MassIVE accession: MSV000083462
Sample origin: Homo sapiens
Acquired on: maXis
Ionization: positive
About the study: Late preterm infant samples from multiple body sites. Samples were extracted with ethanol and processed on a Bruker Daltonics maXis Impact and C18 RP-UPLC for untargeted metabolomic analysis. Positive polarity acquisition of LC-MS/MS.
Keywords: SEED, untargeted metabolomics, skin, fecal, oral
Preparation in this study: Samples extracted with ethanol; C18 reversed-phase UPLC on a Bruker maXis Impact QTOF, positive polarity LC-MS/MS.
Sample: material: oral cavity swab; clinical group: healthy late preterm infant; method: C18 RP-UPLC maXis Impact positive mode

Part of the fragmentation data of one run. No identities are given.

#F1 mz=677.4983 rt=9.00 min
major [> 20 %]:
365.1368, 337.1060
moderate [5–20 %]:
366.1404, 117.0914, 108.0866, 338.1094, 175.1337
minor [≤ 5 %]:
87.0439, 157.1228, 115.0758, 99.0811

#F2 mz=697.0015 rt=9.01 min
major [> 20 %]:
117.0900, 447.2931, 175.1345, 389.2492, 621.4208, 505.3359, 679.4625, 157.1050, 563.3774, 233.1758, 331.2092, 157.1239, 448.2990, 99.0801, 564.3813, 390.2595, 87.0449, 186.1250, 695.4803, 313.1981, 695.4464
moderate [5–20 %]:
215.1427, 506.3485, 429.2839, 184.0733, 487.3271, 118.0954, 447.2530, 680.4507, 693.4757, 81.0723, 622.4304

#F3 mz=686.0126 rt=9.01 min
major [> 20 %]:
117.0913, 505.3362, 447.2937, 175.1329, 389.2509, 563.3766, 679.4637, 621.4205, 233.1752, 157.1235, 115.0748, 313.1997, 331.2110, 448.2927, 186.1261, 622.4249
moderate [5–20 %]:
99.0805, 680.4598, 255.1592, 506.3380, 157.1033, 561.3644, 87.0447, 108.0864, 564.3800, 81.0322, 337.1099, 503.3210, 367.2704, 487.3259, 390.2546, 684.4674, 545.3781, 371.2384, 677.4491, 291.2144

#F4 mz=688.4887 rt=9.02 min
major [> 20 %]:
117.0914, 447.2951, 505.3369, 389.2506, 175.1332, 563.3771, 621.4207, 679.4619, 233.1761, 313.1982, 331.2095, 115.0765, 157.1220, 99.0799, 108.0850, 506.3382
moderate [5–20 %]:
371.2407, 564.3811, 448.2995, 622.4190, 186.1237, 503.3195, 157.1051, 390.2556, 619.4024, 561.3643, 255.1568, 680.4677, 87.0429, 685.5063, 429.2831, 291.2176, 118.0948, 101.0960, 445.2740, 81.0324

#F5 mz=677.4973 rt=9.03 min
major [> 20 %]:
365.1375, 337.1055, 366.1401
moderate [5–20 %]:
117.0913, 175.1340, 87.0444, 338.1090, 108.0865, 115.0760
minor [≤ 5 %]:
157.1231, 137.1070, 99.0805

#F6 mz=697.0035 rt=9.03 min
major [> 20 %]:
447.2961, 117.0915, 693.4596, 389.2513, 505.3398, 563.3760, 186.1243, 694.4594, 175.1329, 621.4191, 157.1043, 157.1221, 679.4688, 233.1772, 506.3425, 115.0759, 695.4781, 313.1955, 133.0871, 331.2082
moderate [5–20 %]:
390.2595, 622.4221, 564.3779, 291.2170, 337.1079, 680.4681, 487.3276, 695.4052, 448.2976, 371.2429, 108.0861, 177.1203, 429.2867, 365.1375

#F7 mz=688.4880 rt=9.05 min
major [> 20 %]:
175.1341, 447.2944, 505.3364, 389.2525, 117.0913, 563.3774, 621.4250, 115.0754, 679.4638, 233.1758, 331.2103, 186.1248, 313.2006, 157.1047, 445.2775, 99.0805, 564.3809, 619.4042, 448.2964
moderate [5–20 %]:
390.2576, 503.3192, 108.0867, 387.2385, 506.3354, 255.1574, 622.4194, 680.4728, 329.1951, 116.0789, 371.2405, 157.1235, 561.3588, 677.4438, 685.4722, 173.1164, 429.2862

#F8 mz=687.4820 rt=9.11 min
major [> 20 %]:
115.0756, 684.9511, 684.4595, 117.0910, 387.2364, 445.2808, 685.4843
moderate [5–20 %]:
311.1833, 447.2961, 175.1346, 329.1939, 563.3785, 503.3230, 687.4871, 173.1179, 97.0651, 389.2529, 679.4591, 231.1585, 157.1228, 446.2759, 99.0799, 505.3286, 685.9598, 504.3244, 81.0301, 116.0788, 619.4003, 621.4178, 561.3568, 271.1924, 562.3632, 369.2325, 233.1739, 684.5474, 617.3916

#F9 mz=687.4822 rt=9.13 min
major [> 20 %]:
684.4574, 684.9589, 685.4602, 115.0753
moderate [5–20 %]:
445.2814, 387.2367, 685.9614, 173.1184, 117.0902, 561.3539, 621.4265, 503.3220, 156.0964, 97.0637, 231.1608, 329.1901, 369.2292, 389.2475, 620.4022
minor [≤ 5 %]:
313.2034, 388.2397, 101.0959, 157.1204, 447.3041

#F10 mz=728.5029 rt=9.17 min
major [> 20 %]:
728.5011, 725.8356
moderate [5–20 %]:
725.4989, 726.1690, 726.5030, 724.9686
minor [≤ 5 %]:
389.2509, 505.3341, 117.0914, 447.2943, 726.8405, 679.4604, 184.0756, 563.3845, 175.1335, 621.4200, 725.9727, 186.1247, 331.2114, 233.1792, 313.1971, 157.1203, 725.9124, 157.1056, 215.1476, 726.0999, 448.2956, 81.0315, 371.2482, 725.4014, 99.0808, 680.4528

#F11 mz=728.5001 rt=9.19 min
major [> 20 %]:
728.5013
moderate [5–20 %]:
725.8342, 725.5004, 726.1713
minor [≤ 5 %]:
726.5027, 447.2934, 117.0920, 389.2507, 505.3339, 724.9730, 175.1339, 679.4645, 563.3800, 726.8324, 233.1757, 186.1240, 157.1062, 331.2085, 621.4183, 506.3375, 157.1245, 564.3791, 680.4651, 445.2837, 184.0748, 619.4095, 725.9798, 448.3022, 313.1995, 115.0767

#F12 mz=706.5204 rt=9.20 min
major [> 20 %]:
365.1382, 184.0741, 117.0912, 175.1335, 108.0865, 366.1406, 157.1235
moderate [5–20 %]:
115.0753, 99.0801, 233.1752, 87.0442, 702.9559, 137.1077, 703.4622, 166.1279, 703.5332
minor [≤ 5 %]:
185.0760, 291.2167, 703.9684, 367.2661, 215.1618, 101.0962, 97.0653, 234.1811, 704.5370

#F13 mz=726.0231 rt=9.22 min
major [> 20 %]:
117.0914, 447.2913, 505.3377, 563.3773, 389.2514, 724.4714, 621.4202, 679.4622, 175.1330, 157.1034, 723.3936, 186.1245, 157.1218, 233.1761, 331.2083, 115.0754, 215.1477, 448.2942, 361.2751, 99.0820, 564.3793, 438.2924, 313.1991, 622.4158
moderate [5–20 %]:
724.4033, 525.3543, 429.2839, 496.3309, 680.4622, 390.2542, 380.2494, 409.2738, 467.3107, 445.2789, 81.0314, 506.3393

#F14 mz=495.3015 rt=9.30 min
major [> 20 %]:
495.3022
moderate [5–20 %]:
494.5623, 495.5671
minor [≤ 5 %]:
495.4111

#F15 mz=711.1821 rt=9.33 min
major [> 20 %]:
366.1396, 365.1363, 709.4188, 175.1335, 108.0853, 117.0905, 115.0746, 157.1238, 233.1744, 87.0446, 447.2921, 137.1075, 337.1068, 708.5073, 99.0818, 389.2490, 505.3397, 166.1280, 679.4571
moderate [5–20 %]:
563.3754, 708.4045, 707.4879, 621.4100, 367.1457, 195.1463, 291.2168, 81.0291, 197.1150, 690.4684, 690.9860, 313.2021, 255.1591, 338.1128, 503.3217, 133.0883, 186.1248

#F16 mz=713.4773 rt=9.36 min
major [> 20 %]:
713.4774
moderate [5–20 %]:
117.0918, 175.1333, 108.0859, 505.3364, 621.4253, 389.2504, 447.2914, 115.0766, 157.1213, 563.3840, 679.4590, 137.1076, 233.1748
minor [≤ 5 %]:
99.0801, 371.2443, 186.1251, 87.0446, 337.1067, 313.2022, 690.4722, 195.1484, 215.1479, 166.1277, 690.9731, 448.2945, 710.9700, 365.1367, 467.3152, 445.2769, 101.0958, 331.2089, 711.5358, 496.3247, 503.3213, 691.4808

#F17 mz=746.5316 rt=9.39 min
major [> 20 %]:
117.0920, 175.1344, 447.2950, 389.2525, 563.3784, 505.3385, 679.4606, 621.4221, 233.1754, 157.1037, 186.1262, 737.5032, 331.2100, 157.1219, 115.0753, 313.1986, 184.0745, 108.0861, 448.2993, 99.0806, 390.2531
moderate [5–20 %]:
564.3818, 371.2443, 506.3394, 744.8409, 622.4270, 87.0433, 738.5051, 680.4629, 159.1391, 215.1472, 503.3222, 291.2177, 744.1792, 255.1577, 176.1356

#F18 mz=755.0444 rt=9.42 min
major [> 20 %]:
389.2528, 447.2949, 505.3382, 117.0913, 563.3785, 621.4206, 175.1347, 233.1767, 186.1258, 679.4618, 157.1036, 157.1229, 99.0796, 313.1980, 215.1460, 737.5056, 115.0756, 331.2089, 506.3417, 390.2542, 448.2995, 564.3804, 371.2398, 244.1684, 622.4227, 738.5016, 255.1573, 184.0732
moderate [5–20 %]:
680.4670, 619.4029, 206.1397, 503.3188, 677.4496, 387.2405, 445.2766, 176.1372

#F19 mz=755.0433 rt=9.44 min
major [> 20 %]:
447.2949, 563.3770, 117.0914, 389.2528, 505.3363, 621.4208, 175.1339, 186.1258, 679.4614, 233.1756, 157.1224, 737.5031, 157.1042, 331.2129, 184.0736, 99.0815, 622.4232, 215.1481, 313.1987, 561.3632, 506.3401, 448.2996, 564.3828, 387.2388, 115.0756
moderate [5–20 %]:
680.4672, 503.3237, 87.0438, 619.4042, 738.5076, 291.2169, 244.1674, 445.2380, 185.1180, 565.3792, 390.2565

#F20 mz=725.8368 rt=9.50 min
major [> 20 %]:
725.8329
moderate [5–20 %]:
447.2949, 361.2764, 117.0913, 496.3321, 467.3132, 157.1233, 380.2433, 175.1346, 409.2680, 99.0811
minor [≤ 5 %]:
438.2884, 371.2400, 389.2549, 505.3339, 621.4135, 362.2784, 186.1246, 351.2235, 679.4547, 525.3561, 380.7517, 233.1738, 723.4888, 87.0431, 157.1051, 467.8065, 554.8687, 108.0848, 409.7758, 364.2617, 563.3820, 583.3940, 337.1021, 554.3770, 583.9012

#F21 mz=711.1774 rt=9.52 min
major [> 20 %]:
365.1375, 366.1414, 108.0866, 117.0916, 175.1325, 115.0763
moderate [5–20 %]:
137.1061, 87.0435, 233.1752, 99.0806, 563.3824, 708.4962, 157.1238, 337.1081, 505.3328, 621.4202, 367.1412, 679.4611, 389.2502, 101.0608, 447.2908, 186.1251, 291.2207, 331.2072, 707.4788, 709.4883, 157.1003, 622.4231, 231.1600, 166.1293, 195.1484, 262.2520, 429.2869, 371.2417, 234.1805, 604.4305

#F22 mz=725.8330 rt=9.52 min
major [> 20 %]:
725.8349
moderate [5–20 %]:
117.0922, 361.2727, 679.4618, 175.1320, 438.2905, 87.0449
minor [≤ 5 %]:
389.2499, 525.3469, 621.4219, 505.3413, 380.2448, 447.2888, 233.1753, 279.2698, 496.3285, 563.3840, 351.2284, 313.1998, 157.1052, 99.0790, 115.0759, 467.3129, 362.2789, 157.1222, 409.2707, 680.4630, 554.3780, 583.3898, 331.2113, 244.1669, 622.4226, 438.7913, 439.2886, 554.8752, 612.4239

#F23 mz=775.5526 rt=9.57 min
major [> 20 %]:
117.0916, 505.3359, 447.2926, 389.2529, 175.1341, 563.3768, 233.1757, 621.4202, 157.1222, 186.1249, 679.4616, 737.5046, 313.1987, 157.1042, 115.0750, 99.0801, 448.2968, 331.2088, 564.3825, 622.4184
moderate [5–20 %]:
184.0740, 291.2197, 738.5138, 87.0438, 255.1596, 680.4604, 619.3976, 506.3404, 503.3210, 429.2833, 561.3643, 772.7663, 390.2526, 677.4443, 176.1377, 337.1058

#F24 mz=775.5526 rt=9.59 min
major [> 20 %]:
117.0911, 447.2925, 505.3352, 175.1337, 389.2522, 621.4202, 563.3794, 233.1755, 679.4641, 186.1250, 115.0762, 737.5015, 157.1052, 157.1216, 313.1992, 99.0805, 331.2109, 680.4703, 448.2996
moderate [5–20 %]:
506.3372, 564.3791, 390.2572, 87.0436, 503.3190, 738.5048, 622.4214, 291.2162, 619.4036, 561.3645, 387.2362, 445.2764, 487.3256, 371.2401, 677.4430, 176.1370, 81.0319

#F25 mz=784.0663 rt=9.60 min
major [> 20 %]:
563.3784, 505.3349, 175.1330, 117.0910, 447.2921, 389.2525, 621.4197, 186.1253, 233.1746, 184.0737, 157.1054, 737.5046, 679.4605, 680.4644, 157.1222, 622.4211, 115.0757, 215.1477, 291.2184, 331.2133, 99.0810, 448.2983, 564.3768, 738.5093, 313.1998, 87.0461
moderate [5–20 %]:
371.2399, 506.3340, 503.3193, 390.2555, 244.1674, 273.1882, 561.3651, 445.2747, 681.4606, 387.2389

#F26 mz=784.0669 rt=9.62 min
major [> 20 %]:
447.2939, 117.0908, 505.3357, 621.4204, 563.3780, 175.1336, 389.2528, 679.4623, 186.1244, 157.1057, 233.1754, 115.0760, 184.0745, 157.1227, 737.5021, 99.0803, 215.1474, 244.1679, 680.4645, 331.2116, 506.3371, 738.5105, 564.3816, 622.4246
moderate [5–20 %]:
448.2972, 313.1982, 371.2429, 390.2554, 87.0443, 429.2840, 561.3604, 291.2213, 445.2777, 108.0868, 677.4394, 619.4064

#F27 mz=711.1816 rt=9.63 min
major [> 20 %]:
365.1375, 366.1393, 108.0864, 175.1330
moderate [5–20 %]:
117.0911, 233.1745, 115.0754, 137.1088, 367.1420, 166.1275, 157.1226, 337.1062, 709.5094, 389.2467, 621.4157, 708.4990, 707.4875, 679.4444
minor [≤ 5 %]:
447.3009, 206.1432, 313.2007, 505.3391, 563.3826, 195.1547, 429.2853, 564.3891, 99.0796, 338.1129, 291.2204, 413.2868, 255.1565, 215.1674, 545.3679, 371.2421

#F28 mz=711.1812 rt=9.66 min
major [> 20 %]:
365.1385, 366.1408, 117.0918, 175.1337, 108.0851, 137.1059
moderate [5–20 %]:
115.0755, 233.1759, 367.1429, 708.4921, 389.2505, 157.1224, 709.5290, 505.3334, 195.1510, 87.0431, 563.3813, 195.8052, 447.2952, 99.0804, 337.1041, 679.4588, 186.1266, 184.0724, 157.1037, 707.5084, 331.2120, 291.2172, 101.0595, 621.4218
minor [≤ 5 %]:
488.3300, 448.2940, 680.4675, 79.0659, 173.1210

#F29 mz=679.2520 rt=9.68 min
major [> 20 %]:
365.1369, 337.1061, 366.1390
moderate [5–20 %]:
338.1079

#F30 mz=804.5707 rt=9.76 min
major [> 20 %]:
117.0918, 447.2921, 175.1331, 505.3349, 389.2533, 621.4178, 563.3817, 679.4622, 233.1759, 802.8895, 186.1253, 115.0746, 737.5023, 157.1231, 795.5471, 331.2092, 99.0818, 564.3779, 157.1054
moderate [5–20 %]:
506.3376, 448.2924, 622.4256, 313.1983, 680.4687, 561.3614, 503.3164, 176.1381, 371.2425, 291.2196, 101.0963, 87.0440, 738.5027, 804.5628, 159.1384, 244.1628, 108.0859

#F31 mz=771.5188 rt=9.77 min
major [> 20 %]:
771.5182
moderate [5–20 %]:
117.0917, 184.0746, 505.3363, 115.0763, 175.1360, 337.1048
minor [≤ 5 %]:
563.3795, 389.2604, 447.2917, 87.0441, 679.4554, 621.4186, 233.1765, 737.5120, 159.1370, 768.5249, 769.5209, 503.3211, 748.5137, 769.1918, 133.0881, 768.8666, 229.1424, 203.1269, 417.2460, 768.7754

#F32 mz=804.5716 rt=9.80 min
major [> 20 %]:
117.0911, 447.2932, 175.1339, 505.3376, 563.3748, 679.4606, 389.2518, 233.1761, 621.4203, 157.1223, 737.5032, 186.1251, 157.1062, 99.0807, 115.0761, 795.5469, 802.8913, 506.3373, 331.2083, 622.4185
moderate [5–20 %]:
371.2405, 561.3620, 313.1992, 445.2781, 680.4650, 564.3816, 796.5454, 215.1488, 738.5060, 390.2540, 87.0456, 448.2965, 503.3178, 108.0859, 101.0964, 735.4860

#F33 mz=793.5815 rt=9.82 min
major [> 20 %]:
117.0909, 175.1333, 108.0858, 233.1755, 87.0440, 115.0755, 157.1232, 137.1071, 99.0808
moderate [5–20 %]:
166.1288, 291.2162, 367.2693, 101.0957, 176.1363, 234.1768, 195.1496, 425.3129, 97.0646, 118.0968, 231.1610, 349.2598, 309.2317, 173.1149, 337.0995
minor [≤ 5 %]:
159.1351, 193.1449, 368.2764, 505.3406, 737.5032, 100.0853, 79.0652, 204.1555, 158.1240, 116.0818, 483.3572, 447.2913

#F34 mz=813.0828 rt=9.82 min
major [> 20 %]:
447.2934, 505.3354, 563.3777, 117.0912, 175.1335, 679.4629, 621.4199, 389.2511, 233.1761, 186.1253, 737.5002, 795.5480, 157.1217, 157.1053, 680.4646, 564.3740, 215.1469, 115.0767, 273.1886, 622.4189, 738.5034, 506.3395, 331.2121, 448.2932, 291.2185
moderate [5–20 %]:
445.2767, 313.2017, 99.0804, 390.2542, 87.0444, 796.5543, 503.3197, 371.2395, 244.1668, 337.1074, 619.4058

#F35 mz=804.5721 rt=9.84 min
major [> 20 %]:
117.0913, 505.3367, 447.2940, 175.1333, 389.2511, 563.3785, 621.4190, 679.4609, 737.5015, 157.1227, 115.0758, 233.1755, 186.1245, 795.5461, 331.2102, 99.0804, 506.3382, 564.3813, 313.2002, 503.3187, 157.1051, 738.5095, 802.8885, 680.4674, 108.0863, 445.2779, 448.2981
moderate [5–20 %]:
215.1482, 796.5481, 387.2367, 622.4253, 801.0372, 619.4024, 390.2545, 371.2406, 429.2822

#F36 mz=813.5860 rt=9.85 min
major [> 20 %]:
621.4204, 447.2932, 117.0914, 505.3354, 563.3766, 389.2535, 679.4601, 186.1250, 175.1346, 737.5027, 157.1232, 795.5490, 233.1748, 99.0805, 215.1460, 157.1043, 115.0755, 506.3386, 680.4603, 561.3621, 448.2986, 313.2000, 331.2117, 622.4196, 796.5441
moderate [5–20 %]:
244.1685, 564.3795, 371.2425, 503.3206, 738.5038, 445.2748, 390.2498, 273.1902, 677.4461, 681.4710, 87.0444

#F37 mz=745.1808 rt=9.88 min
major [> 20 %]:
745.1808
moderate [5–20 %]:
117.0915, 389.2496, 409.2729, 737.4990, 496.3320, 447.2923, 525.3513, 99.0804, 467.3143, 438.2843
minor [≤ 5 %]:
184.0735, 679.4607, 233.1755, 563.3812, 496.8368, 505.3328, 175.1334, 157.1057, 621.4242, 380.2466, 583.4105, 115.0714, 342.2239, 525.8601, 741.5871, 87.0433, 337.1051, 438.7928, 409.7710, 313.1985, 322.2021, 554.3638, 680.4714, 331.2128, 351.2307

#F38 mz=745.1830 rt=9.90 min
major [> 20 %]:
745.1818
moderate [5–20 %]:
117.0911, 409.2665, 447.2903, 525.3560, 679.4653, 496.3304, 175.1343, 737.5027, 438.2880, 554.3652
minor [≤ 5 %]:
496.8308, 467.3091, 505.3354, 115.0747, 184.0744, 380.2503, 467.8158, 351.2285, 621.4194, 157.1236, 186.1241, 331.2141, 563.3820, 554.8727, 525.8508, 741.5872, 389.2535, 337.1039, 622.4247, 233.1716, 583.3992, 409.7764, 157.1065, 99.0812, 108.0865

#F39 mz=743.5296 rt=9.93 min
major [> 20 %]:
117.0901, 438.2906, 447.2905, 496.3362, 679.4650, 505.3343, 409.7665, 737.5078, 380.2480, 175.1332, 467.3140, 525.3556, 233.1760, 621.4155, 680.4738, 389.2551, 497.3432, 409.2656, 115.0769, 563.3724, 186.1254, 525.8578, 351.2269, 467.8145, 371.2356, 741.5878, 622.4224, 583.8995, 157.1227, 554.3698, 331.2098, 157.1042, 215.1443, 603.4144, 244.1693, 496.8358

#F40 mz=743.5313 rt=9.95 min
major [> 20 %]:
117.0915, 467.3117, 262.2540, 447.2975, 175.1327, 737.5049, 563.3802, 186.1248, 496.3357, 438.2930, 505.3369, 389.2535, 157.1237, 621.4211, 679.4609, 157.1044, 496.8361, 115.0768, 554.8658, 525.3517, 215.1467, 438.7945, 429.2878, 99.0801, 409.2662, 467.8112, 233.1745, 331.2159, 409.7632, 380.7476, 351.2207, 554.3703, 371.2411, 232.1116, 108.0871, 612.4267
